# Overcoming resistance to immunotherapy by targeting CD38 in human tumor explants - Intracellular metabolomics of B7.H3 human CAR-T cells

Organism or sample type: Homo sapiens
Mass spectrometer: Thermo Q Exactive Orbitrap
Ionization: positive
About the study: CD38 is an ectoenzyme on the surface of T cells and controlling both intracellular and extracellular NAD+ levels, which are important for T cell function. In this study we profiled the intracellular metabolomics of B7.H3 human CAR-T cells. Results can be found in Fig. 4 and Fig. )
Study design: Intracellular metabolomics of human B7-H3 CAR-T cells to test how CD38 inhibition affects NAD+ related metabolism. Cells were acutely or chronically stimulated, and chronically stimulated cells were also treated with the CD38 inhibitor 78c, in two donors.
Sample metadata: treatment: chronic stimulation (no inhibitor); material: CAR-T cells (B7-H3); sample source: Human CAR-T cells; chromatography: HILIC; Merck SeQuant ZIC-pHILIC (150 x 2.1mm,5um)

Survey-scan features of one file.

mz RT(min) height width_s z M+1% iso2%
134.045 9.97 3.0e6 3 - - -
125.071 9.98 5.3e6 14 - - -
273.120 10.00 6.1e6 15 1 13 -
118.086 10.00 5.2e6 10 - - -
134.045 10.04 9.4e6 8 1 5 -
139.056 10.04 4.8e6 9 - - -
120.066 10.04 2.8e6 5 - - -
230.114 10.08 1.4e7 19 1 10 -
132.102 10.10 1.3e7 176 - - -
428.037 10.10 7.4e6 12 1 13 3
154.098 10.10 5.2e6 28 1 9 -
321.093 10.12 2.1e7 10 1 12 2
173.021 10.12 2.8e6 10 - - -
489.116 10.20 8.1e6 12 1 16 3
270.045 10.27 2.7e6 20 - - -
166.071 10.29 3.2e8 20 1 6 1
120.066 10.29 9.2e6 22 1 5 -
118.086 10.31 5.4e6 10 - - -
248.124 10.33 1.1e7 20 1 10 1
303.083 10.39 2.9e6 14 - - -
230.066 10.43 1.3e7 13 1 10 1
231.098 10.53 3.8e6 36 1 12 -
260.077 10.54 4.8e6 13 1 11 -
241.031 10.56 9.8e6 10 1 5 9
155.082 10.56 7.9e6 23 1 7 -
249.046 10.60 1.8e7 10 - - -
275.088 10.64 4.1e6 19 1 12 -
207.062 10.74 2.5e6 14 1 8 -
247.140 10.76 3.6e6 12 1 9 -
128.034 10.78 6.9e6 11 1 5 -
172.024 10.78 6.5e6 11 1 7 -
260.197 10.78 3.0e6 15 1 12 -
143.045 10.78 2.9e6 12 1 7 -
347.072 10.89 2.7e6 16 - - -
230.114 10.93 6.5e6 23 1 10 -
508.004 10.95 2.0e7 13 1 12 3
164.128 11.01 3.3e6 29 1 8 -
337.172 11.05 2.9e7 13 1 13 2
136.062 11.13 3.8e6 37 - - -
184.108 11.19 1.3e7 49 1 9 -
203.151 11.36 4.1e6 15 1 8 -
236.124 11.48 2.7e6 16 1 8 -
709.936 11.57 4.6e6 43 - - -
130.159 11.59 2.5e6 254 - - -
177.087 11.61 2.0e7 21 1 7 1
710.079 11.65 4.0e6 43 - - -
709.793 11.65 3.4e6 42 - - -
710.222 11.65 3.1e6 43 - - -
118.086 11.85 5.8e6 378 - - -
104.071 11.85 4.9e6 231 - - -
347.072 11.94 6.5e6 11 1 12 -
619.167 11.94 3.5e6 11 1 20 8
307.077 11.96 3.6e6 9 1 12 -
166.071 11.98 4.6e6 33 - - -
189.160 12.16 2.9e6 15 1 10 -
171.113 12.28 4.2e6 126 - - -
230.114 12.47 3.7e6 22 - - -
116.071 12.55 7.5e6 17 1 6 -
133.097 12.55 7.1e6 17 1 6 -
161.129 12.69 4.3e6 8 - - -
101.071 12.97 1.1e7 10 - - -
101.071 13.30 6.0e7 13 1 0 -
177.087 13.30 3.9e7 22 1 7 1
145.061 13.30 4.5e6 17 1 6 -
102.074 13.30 2.8e6 19 - - -
246.181 13.42 4.4e6 20 1 11 -
155.127 13.46 1.4e7 6 - - -
130.087 13.46 4.6e6 6 - - -
147.113 13.56 1.0e7 19 1 7 1
83.061 13.56 2.9e6 116 - - -
155.127 13.58 2.4e7 15 - - -
100.087 13.58 1.7e7 18 - - -
137.104 13.58 1.2e7 19 - - -
130.087 13.58 5.7e6 12 - - -
218.187 13.58 3.6e6 39 1 12 -
101.071 13.81 1.2e7 16 - - -
158.093 14.07 2.5e6 25 1 8 -
175.119 14.09 2.4e8 22 1 7 -
130.098 14.09 2.6e6 18 1 6 -
176.117 14.11 3.4e6 25 - - -
185.128 14.15 1.1e8 23 1 0 1
184.124 14.15 5.5e6 23 - - -
89.071 14.86 3.4e6 32 - - -
132.102 15.67 1.0e7 168 - - -
104.071 15.67 3.3e6 167 1 4 -
171.113 16.09 4.2e6 191 - - -
172.134 16.09 3.1e6 479 - - -
130.159 16.73 2.5e6 167 - - -
118.086 16.91 4.8e6 63 - - -
124.087 16.95 5.8e6 5 1 6 -
132.102 17.09 7.2e6 16 - - -
124.087 17.23 2.6e6 5 - - -
165.087 17.49 8.6e7 16 1 5 1
128.957 17.72 7.9e6 21 - - -
128.960 17.72 3.9e6 19 - - -
130.958 17.72 3.5e6 8 - - -
764.739 17.76 3.0e6 21 - - -
128.950 17.80 4.0e6 11 - - -
486.865 17.82 1.3e7 23 1 6 4
570.848 17.82 1.2e7 22 1 8 -
252.928 17.82 1.2e7 26 - - -
296.918 17.82 1.0e7 25 1 5 3
358.893 17.82 9.5e6 23 - - -
592.829 17.82 9.3e6 22 - - -
464.883 17.82 8.8e6 25 1 7 5
632.848 17.82 6.9e6 23 1 11 5
716.830 17.82 6.6e6 22 - - -
548.866 17.82 6.3e6 24 1 8 -
526.884 17.82 5.9e6 24 1 8 5
420.867 17.82 5.2e6 22 - - -
800.813 17.82 5.0e6 21 1 14 -
822.795 17.82 4.2e6 23 - - -
906.777 17.82 4.0e6 21 - - -
354.895 17.82 3.5e6 22 - - -
760.794 17.82 3.4e6 19 - - -
276.914 17.82 3.2e6 23 - - -
398.885 17.82 2.8e6 22 - - -
694.848 17.82 2.5e6 22 - - -
128.954 17.84 6.5e8 29 1 1 1
234.918 17.84 2.1e8 28 1 2 1
274.910 17.84 1.9e8 25 - - -
340.882 17.84 1.1e8 24 1 4 2
168.946 17.84 7.4e7 28 1 1 1
380.875 17.84 7.1e7 23 1 4 -
446.847 17.84 4.8e7 22 1 5 3
318.900 17.84 2.7e7 25 1 4 3
486.839 17.84 2.6e7 22 1 5 -
402.883 17.84 2.3e7 24 1 5 -
424.865 17.84 2.3e7 23 1 5 3
208.939 17.84 1.7e7 25 - - -
508.847 17.84 1.3e7 22 - - -
592.803 17.84 8.0e6 22 1 6 6
314.903 17.86 1.0e7 24 1 3 -
552.812 17.88 2.3e7 22 1 6 3
530.830 17.88 1.0e7 22 - - -
654.830 17.88 9.0e6 21 - - -
614.811 17.88 8.3e6 22 1 10 5
676.811 17.88 7.7e6 22 1 11 -
636.793 17.89 8.0e6 21 1 10 -
658.775 17.89 7.2e6 21 - - -
698.793 17.89 7.1e6 22 - - -
275.914 17.89 5.2e6 23 - - -
738.812 17.89 5.2e6 22 - - -
782.776 17.89 4.1e6 21 - - -
212.936 17.89 3.9e6 28 - - -
720.776 17.89 3.8e6 21 1 10 -
884.795 17.89 3.3e6 22 - - -
804.759 17.89 3.1e6 21 1 13 -
128.959 17.95 5.0e6 29 - - -
130.958 18.01 4.0e6 10 - - -
290.884 18.20 6.1e6 14 1 3 6
356.856 18.20 3.1e6 14 1 5 6
250.892 18.22 7.9e6 14 1 2 7
144.928 18.24 3.0e7 18 1 1 7
184.920 18.24 3.5e6 14 1 2 9
160.902 18.28 7.3e6 6 - - -
78.956 18.28 2.5e6 15 - - -
186.222 18.40 1.4e7 24 1 13 1
234.918 18.40 1.3e7 5 - - -
274.911 18.40 1.2e7 5 1 2 -
340.882 18.40 6.8e6 5 - - -
118.086 18.40 6.3e6 19 1 5 -
130.159 18.40 5.0e6 18 1 8 -
380.875 18.40 4.0e6 5 - - -
146.165 18.40 3.2e6 21 1 7 -
171.113 18.40 3.0e6 61 - - -
202.217 18.40 2.9e6 27 1 11 -
446.847 18.40 2.5e6 5 - - -
250.051 18.42 2.5e6 25 - - -
124.087 18.46 2.7e6 5 1 6 -
274.911 18.58 5.1e6 8 - - -
340.882 18.58 2.9e6 5 - - -
234.918 18.64 5.1e6 8 - - -
132.102 18.96 4.6e6 32 - - -
128.954 19.53 5.6e6 35 - - -
212.095 19.73 1.5e7 93 - - -
132.102 19.93 5.9e6 51 1 6 -
171.113 19.93 2.6e6 51 1 10 -
